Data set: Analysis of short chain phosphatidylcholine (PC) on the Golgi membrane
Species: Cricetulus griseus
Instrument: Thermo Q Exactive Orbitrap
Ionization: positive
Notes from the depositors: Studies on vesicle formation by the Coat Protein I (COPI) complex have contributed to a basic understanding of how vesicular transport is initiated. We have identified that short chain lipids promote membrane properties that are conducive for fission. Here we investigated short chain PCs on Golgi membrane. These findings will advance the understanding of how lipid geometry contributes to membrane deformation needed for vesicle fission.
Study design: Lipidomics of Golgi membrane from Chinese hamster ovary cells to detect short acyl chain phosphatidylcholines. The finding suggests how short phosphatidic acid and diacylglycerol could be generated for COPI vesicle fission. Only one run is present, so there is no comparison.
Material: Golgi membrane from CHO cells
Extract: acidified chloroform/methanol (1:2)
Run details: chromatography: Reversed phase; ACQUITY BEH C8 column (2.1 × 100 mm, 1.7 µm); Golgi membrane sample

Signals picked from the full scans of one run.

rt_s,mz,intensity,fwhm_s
1188,478.5062,4.5e5,16
1188,682.6717,4.0e5,29
1188,423.2890,3.9e5,19
1188,520.3327,3.8e5,23
1189,359.0279,5.2e6,7
1189,264.2683,3.8e6,7
1189,759.1506,3.6e6,6
1189,281.0508,3.5e6,7
1189,415.0363,3.5e6,7
1189,760.1482,3.2e6,6
1189,759.2795,3.0e6,6
1189,503.1073,2.9e6,7
1189,355.0695,2.7e6,7
1189,429.0884,2.6e6,7
1189,341.0175,2.4e6,7
1189,760.2775,2.4e6,6
1189,759.1663,2.4e6,6
1189,743.1959,2.3e6,7
1189,614.6231,2.3e6,9
1189,760.1639,2.2e6,6
1189,786.2526,1.8e6,6
1189,710.6297,1.6e6,9
1189,300.0603,1.4e6,7
1189,301.0582,1.2e6,7
1189,225.0426,1.1e6,6
1189,285.0092,1.1e6,7
1189,221.0841,1.1e6,7
1189,239.0945,9.3e5,4
1189,407.2940,8.7e5,7
1189,758.7750,7.9e5,9
1189,598.6496,7.8e5,9
1189,683.6722,6.2e5,16
1189,282.0502,6.2e5,6
1189,222.3242,4.9e5,6
1190,590.5952,1.1e6,31
1190,344.9762,6.8e5,6
1190,917.6560,6.2e5,9
1190,882.7265,4.7e5,17
1192,383.3302,1.1e6,10
1193,795.6275,4.5e6,7
